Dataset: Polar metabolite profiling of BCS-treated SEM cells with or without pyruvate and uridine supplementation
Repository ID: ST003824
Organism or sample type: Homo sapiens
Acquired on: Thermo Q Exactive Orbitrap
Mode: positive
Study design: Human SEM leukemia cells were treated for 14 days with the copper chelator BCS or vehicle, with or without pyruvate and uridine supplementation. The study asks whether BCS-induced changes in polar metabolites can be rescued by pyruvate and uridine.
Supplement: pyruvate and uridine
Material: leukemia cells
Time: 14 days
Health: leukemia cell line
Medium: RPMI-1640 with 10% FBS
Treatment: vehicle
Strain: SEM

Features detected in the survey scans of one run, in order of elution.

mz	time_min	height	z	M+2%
169.133	2.58	4.4e5	-	-
199.096	2.58	2.7e5	-	-
216.122	2.58	2.6e5	-	-
172.096	2.58	2.4e5	-	-
169.097	2.58	1.9e5	-	-
198.052	2.58	1.1e5	-	-
204.123	2.58	5.5e4	-	-
239.078	2.58	5.2e4	-	-
565.011	2.58	4.6e4	-	-
384.293	2.58	4.5e4	-	-
124.999	2.58	4.4e4	-	-
283.077	2.58	4.2e4	-	-
257.149	2.58	4.1e4	-	-
104.070	2.60	4.9e5	-	-
234.076	2.63	2.9e5	-	-
173.136	2.63	1.1e5	-	-
187.082	2.63	5.4e4	-	-
213.123	2.65	1.3e5	-	-
110.060	2.65	6.6e4	-	-
144.102	2.65	5.5e4	-	-
258.096	2.65	5.2e4	-	-
332.329	2.68	3.6e5	-	-
116.016	2.68	6.3e4	-	-
350.106	2.68	4.4e4	-	-
242.211	2.68	4.0e4	-	-
208.015	2.70	3.6e5	1	38
125.071	2.70	2.6e5	-	-
146.165	2.70	2.3e5	-	-
367.076	2.70	9.9e4	-	-
313.102	2.70	7.8e4	-	-
111.091	2.70	7.5e4	-	-
107.070	2.70	6.6e4	-	-
254.101	2.70	6.4e4	-	-
151.090	2.70	6.3e4	-	-
299.950	2.70	5.7e4	-	-
151.091	2.70	5.5e4	-	-
147.080	2.70	4.9e4	-	-
388.252	2.70	4.6e4	-	-
211.132	2.70	4.2e4	-	-
151.102	2.70	4.1e4	-	-
89.059	2.73	5.5e5	-	-
170.044	2.73	4.2e5	-	-
127.050	2.73	3.4e5	-	-
188.055	2.73	2.3e5	-	-
532.438	2.73	2.0e5	-	-
229.070	2.73	1.3e5	-	-
457.302	2.73	5.3e4	-	-
388.055	2.73	5.2e4	-	-
116.107	2.73	5.1e4	-	-
197.092	2.73	4.8e4	-	-
97.076	2.73	4.7e4	-	-
109.101	2.73	4.3e4	-	-
169.122	2.73	4.2e4	-	-
100.075	2.75	2.3e5	-	-
444.377	2.75	1.8e5	-	-
228.047	2.75	1.3e5	-	-
154.044	2.75	1.1e5	-	-
333.333	2.75	9.0e4	-	-
297.133	2.75	6.6e4	-	-
201.123	2.75	4.9e4	-	-
152.128	2.75	4.2e4	-	-
124.063	2.78	5.8e5	1	-
157.169	2.78	2.3e5	-	-
165.048	2.78	1.4e5	-	-
214.070	2.78	1.3e5	-	-
300.143	2.78	6.6e4	-	-
506.255	2.78	5.1e4	-	-
194.080	2.78	4.8e4	-	-
268.959	2.80	4.4e5	-	-
130.086	2.80	3.8e5	-	-
568.988	2.80	1.9e5	1	-
202.143	2.80	1.4e5	-	-
203.062	2.80	6.9e4	-	-
95.060	2.80	6.2e4	-	-
280.099	2.80	4.0e4	-	-
206.138	2.83	1.1e5	-	-
277.199	2.83	5.2e4	-	-
136.100	2.83	5.1e4	-	-
301.065	2.83	5.0e4	-	-
81.044	2.83	4.5e4	-	-
366.073	2.85	5.6e5	-	-
284.933	2.85	1.2e5	-	-
433.029	2.85	5.9e4	-	-
256.081	2.85	5.8e4	-	-
243.054	2.85	4.7e4	-	-
254.107	2.85	4.1e4	-	-
298.095	2.88	4.8e5	1	-
299.086	2.88	1.4e5	-	-
206.066	2.88	1.1e5	-	-
131.081	2.88	1.1e5	-	-
347.079	2.88	9.3e4	-	-
186.076	2.88	8.3e4	-	-
171.076	2.88	8.1e4	-	-
270.102	2.88	7.8e4	-	-
202.107	2.88	7.5e4	-	-
321.067	2.88	6.1e4	-	-
448.991	2.88	5.4e4	-	-
196.060	2.88	4.5e4	-	-
75.055	2.88	4.3e4	-	-
296.097	2.90	3.3e5	-	-
213.087	2.90	3.2e5	-	-
111.055	2.90	1.8e5	-	-
197.044	2.90	1.6e5	-	-
157.097	2.90	7.2e4	-	-
96.044	2.90	6.5e4	-	-
257.076	2.90	6.5e4	-	-
144.065	2.90	5.6e4	-	-
256.226	2.90	5.3e4	-	-
314.340	2.90	3.9e4	-	-
202.180	2.93	2.9e5	-	-
265.070	2.93	2.7e5	-	-
208.154	2.93	2.6e5	-	-
166.090	2.93	1.4e5	-	-
168.065	2.93	1.3e5	-	-
166.091	2.93	1.1e5	-	-
166.050	2.93	8.4e4	-	-
276.194	2.93	7.3e4	-	-
142.050	2.93	6.9e4	-	-
162.102	2.93	6.7e4	-	-
207.137	2.93	5.0e4	-	-
343.293	2.93	4.7e4	-	-
384.293	2.93	4.6e4	-	-
137.071	2.95	2.9e5	-	-
118.050	2.95	2.7e5	-	-
74.060	2.95	2.5e5	-	-
128.051	2.95	2.2e5	-	-
113.071	2.95	2.0e5	-	-
167.094	2.95	1.9e5	-	-
132.065	2.95	1.1e5	-	-
174.076	2.95	9.2e4	-	-
165.065	2.95	8.9e4	-	-
199.107	2.95	7.7e4	-	-
537.165	2.95	7.2e4	-	-
72.044	2.95	6.9e4	-	-
323.086	2.95	5.8e4	-	-
114.055	2.95	4.6e4	-	-
285.205	2.95	4.4e4	-	-
115.050	2.95	3.9e4	-	-
278.073	2.98	1.1e5	-	-
182.092	2.98	7.6e4	-	-
99.055	2.98	5.6e4	-	-
184.096	2.98	5.2e4	-	-
89.071	2.98	5.1e4	-	-
101.071	2.98	4.5e4	-	-
157.060	2.98	4.4e4	-	-
152.081	2.98	4.3e4	-	-
791.618	2.98	4.0e4	-	-
170.081	2.98	3.9e4	-	-
166.104	3.00	1.0e5	-	-
134.081	3.00	9.1e4	-	-
189.196	3.00	7.3e4	-	-
217.092	3.00	5.0e4	-	-
136.075	3.00	4.9e4	-	-
127.050	3.00	4.1e4	-	-
175.122	3.00	4.0e4	-	-
158.117	3.03	5.8e5	1	-
83.060	3.03	5.4e5	-	-
355.061	3.03	1.9e5	-	-
191.143	3.03	5.3e4	-	-
180.065	3.03	4.7e4	-	-
283.174	3.03	4.5e4	-	-
326.252	3.03	4.1e4	-	-
475.072	3.05	1.8e5	-	-
355.979	3.05	6.6e4	-	-
214.143	3.05	4.7e4	-	-
240.152	3.05	4.2e4	-	-
248.077	3.08	2.6e5	-	-
290.086	3.08	2.5e5	-	-
233.914	3.08	1.5e5	-	-
235.912	3.08	1.3e5	-	-
105.953	3.08	4.6e4	-	-
143.081	3.08	4.1e4	-	-
256.154	3.08	3.9e4	-	-
271.092	3.10	2.1e5	-	-
200.055	3.10	2.0e5	-	-
103.955	3.10	1.1e5	-	-
90.055	3.10	8.6e4	-	-
184.112	3.10	7.3e4	-	-
537.019	3.10	6.8e4	-	-
838.619	3.10	4.4e4	-	-
306.080	3.10	4.0e4	-	-
761.984	3.13	1.8e5	1	-
190.107	3.13	1.6e5	-	-
235.059	3.13	8.0e4	-	-
112.039	3.13	4.3e4	-	-
213.148	3.13	4.3e4	-	-
476.075	3.13	3.9e4	-	-
156.065	3.15	4.5e5	-	-
232.117	3.15	2.6e5	-	-
216.049	3.15	1.1e5	-	-
218.080	3.15	7.1e4	-	-
766.939	3.15	5.5e4	-	-
270.115	3.15	5.4e4	-	-
693.986	3.15	5.0e4	-	-
212.128	3.15	4.5e4	-	-
120.065	3.18	1.4e5	-	-
504.886	3.18	8.4e4	-	-
286.127	3.18	6.6e4	-	-
192.086	3.18	5.3e4	-	-
170.092	3.20	1.7e5	-	-
455.176	3.20	1.5e5	-	-
253.081	3.20	9.7e4	-	-
166.105	3.20	9.1e4	-	-
188.091	3.20	7.8e4	-	-
135.080	3.20	5.6e4	-	-
173.091	3.20	5.2e4	-	-
141.065	3.23	1.3e5	-	-
626.008	3.23	1.0e5	-	-
631.023	3.23	7.2e4	-	-
185.044	3.23	6.5e4	-	-
242.222	3.23	6.3e4	-	-
172.060	3.23	6.2e4	-	-
174.148	3.23	5.3e4	-	-
344.115	3.23	5.1e4	-	-
71.085	3.23	4.4e4	-	-
498.878	3.25	5.9e5	-	-
188.128	3.25	4.5e5	-	-
142.122	3.25	3.5e5	-	-
136.087	3.25	2.6e5	-	-
124.112	3.25	1.5e5	-	-
97.076	3.25	1.4e5	-	-
472.913	3.25	8.5e4	-	-
148.096	3.25	8.3e4	-	-
399.062	3.25	8.1e4	-	-
200.091	3.25	7.5e4	-	-
215.138	3.25	6.6e4	-	-
188.079	3.25	6.3e4	-	-
248.169	3.25	4.4e4	-	-
166.106	3.25	4.3e4	-	-
152.128	3.25	3.9e4	-	-
167.094	3.28	1.2e5	-	-
138.055	3.28	7.7e4	-	-
943.813	3.28	5.5e4	-	-
204.086	3.28	5.3e4	-	-
313.102	3.30	2.6e5	-	-
246.169	3.30	2.5e5	-	-
250.093	3.30	1.6e5	-	-
118.122	3.30	7.0e4	-	-
263.095	3.30	6.9e4	-	-
365.205	3.30	6.6e4	-	-
944.808	3.30	6.2e4	-	-
290.122	3.30	5.5e4	-	-
184.084	3.30	5.3e4	-	-
147.080	3.30	4.8e4	-	-
594.039	3.33	4.3e5	1	15
247.166	3.33	3.0e5	-	-
243.111	3.33	2.2e5	-	-
203.175	3.33	1.6e5	-	-
500.874	3.33	1.3e5	-	-
130.049	3.33	1.3e5	-	-
253.127	3.33	1.3e5	-	-
125.096	3.33	1.1e5	-	-
290.268	3.33	8.1e4	-	-
162.076	3.33	6.8e4	-	-
485.902	3.33	5.9e4	-	-
164.066	3.33	5.5e4	-	-
326.104	3.33	5.1e4	-	-
272.112	3.33	4.8e4	-	-
179.081	3.33	4.4e4	-	-
232.081	3.35	1.7e5	-	-
662.017	3.35	1.7e5	1	-
942.811	3.35	1.3e5	-	-
187.071	3.35	1.1e5	-	-
499.881	3.35	9.3e4	-	-
154.086	3.35	8.5e4	-	-
126.055	3.35	7.4e4	-	-
211.071	3.35	6.3e4	-	-
932.826	3.35	5.9e4	-	-
448.230	3.35	5.5e4	-	-
282.115	3.35	5.2e4	-	-
207.158	3.35	4.6e4	-	-
254.107	3.35	4.1e4	-	-
900.851	3.38	1.3e5	-	-
270.154	3.38	9.2e4	-	-
140.070	3.38	8.2e4	-	-
926.817	3.38	7.8e4	-	-
400.252	3.38	6.4e4	-	-
124.075	3.38	5.5e4	-	-
434.332	3.38	4.4e4	-	-
775.594	3.38	4.1e4	-	-
147.076	3.40	1.2e5	-	-
239.174	3.40	1.1e5	-	-
279.057	3.40	9.6e4	-	-
185.055	3.40	8.7e4	-	-
97.652	3.40	8.5e4	-	-
205.081	3.40	8.2e4	-	-
531.406	3.40	7.6e4	-	-
343.003	3.40	7.2e4	-	-
140.034	3.40	5.2e4	-	-
206.102	3.40	5.2e4	-	-
277.199	3.40	4.6e4	-	-
329.096	3.43	1.5e5	-	-
325.101	3.43	1.4e5	-	-
259.128	3.43	9.5e4	-	-
272.060	3.43	9.5e4	-	-
720.583	3.43	6.6e4	-	-
250.999	3.43	5.4e4	-	-
326.252	3.43	5.3e4	-	-
79.021	3.43	5.2e4	-	-
524.956	3.43	5.1e4	-	-
195.137	3.43	5.0e4	-	-
246.133	3.43	5.0e4	-	-
388.252	3.43	4.9e4	-	-
72.044	3.43	4.5e4	-	-
749.613	3.43	4.5e4	-	-
506.254	3.43	4.3e4	-	-
136.061	3.45	2.2e5	-	-
469.905	3.45	1.1e5	-	-
548.009	3.45	9.1e4	-	-
271.044	3.45	7.5e4	-	-
187.096	3.45	7.2e4	-	-
255.097	3.45	7.1e4	-	-
557.990	3.45	5.6e4	-	-
470.897	3.45	5.6e4	-	-
297.107	3.45	5.0e4	-	-
198.112	3.45	4.3e4	-	-
283.078	3.45	4.2e4	-	-
136.075	3.45	4.0e4	-	-
599.054	3.48	2.9e5	1	-
347.143	3.48	1.7e5	-	-
187.107	3.48	1.4e5	-	-
159.076	3.48	9.2e4	-	-
121.076	3.48	7.1e4	-	-
125.107	3.48	6.8e4	-	-
100.063	3.48	6.3e4	-	-
81.044	3.48	5.8e4	-	-
84.044	3.48	5.6e4	-	-
235.168	3.48	5.5e4	-	-
158.190	3.48	5.2e4	-	-
97.100	3.48	5.1e4	-	-
153.065	3.48	4.9e4	-	-
85.028	3.48	4.9e4	-	-
894.843	3.50	2.6e5	1	41
201.086	3.50	1.6e5	-	-
137.071	3.50	1.6e5	-	-
241.059	3.50	1.2e5	-	-
393.063	3.50	8.4e4	-	-
327.046	3.50	7.8e4	-	-
648.457	3.50	7.6e4	-	-
336.325	3.50	7.4e4	-	-
559.994	3.50	6.5e4	-	-
165.113	3.50	5.6e4	-	-
293.173	3.50	5.5e4	-	-
267.195	3.50	5.2e4	-	-
100.039	3.50	5.1e4	-	-
205.190	3.50	5.1e4	-	-
368.423	3.50	4.8e4	-	-
126.091	3.50	4.5e4	-	-
169.060	3.53	2.6e5	-	-
523.954	3.53	2.6e5	-	-
532.013	3.53	2.4e5	-	-
139.050	3.53	1.3e5	-	-
306.080	3.53	1.2e5	-	-
97.652	3.53	1.1e5	-	-
529.013	3.53	1.0e5	-	-
160.096	3.53	6.6e4	-	-
454.923	3.53	6.5e4	-	-
294.115	3.53	5.9e4	-	-
151.111	3.53	4.8e4	-	-
288.070	3.55	1.0e5	-	-
186.089	3.55	9.2e4	-	-
157.071	3.55	8.3e4	-	-
450.965	3.55	8.0e4	-	-
168.084	3.55	7.0e4	-	-
450.906	3.55	6.3e4	-	-
730.014	3.55	6.0e4	-	-
759.561	3.55	6.0e4	-	-
174.112	3.55	5.8e4	-	-
609.912	3.55	5.5e4	-	-
297.241	3.55	5.4e4	-	-
115.075	3.55	5.1e4	-	-
242.174	3.55	3.9e4	-	-
905.887	3.57	2.5e5	1	57
422.975	3.57	8.1e4	-	-
202.071	3.57	7.6e4	-	-
97.101	3.57	6.9e4	-	-
175.089	3.57	6.0e4	-	-
157.060	3.57	5.6e4	-	-
482.403	3.57	5.6e4	-	-
144.101	3.57	4.8e4	-	-
394.350	3.57	4.7e4	-	-
152.070	3.60	4.0e5	-	-
270.315	3.60	3.5e5	1	-
721.500	3.60	1.8e5	1	-
461.357	3.60	1.4e5	-	-
315.087	3.60	9.6e4	-	-
438.376	3.60	9.0e4	-	-
515.410	3.60	8.5e4	-	-
134.060	3.60	8.4e4	-	-
509.920	3.60	8.3e4	-	-
169.097	3.60	7.7e4	-	-
116.070	3.60	7.5e4	-	-
457.301	3.60	6.6e4	-	-
533.442	3.60	6.4e4	-	-
294.053	3.60	6.4e4	-	-
186.112	3.60	6.0e4	-	-
111.091	3.60	6.0e4	-	-
159.112	3.60	5.4e4	-	-
384.293	3.60	5.3e4	-	-
112.039	3.60	5.0e4	-	-
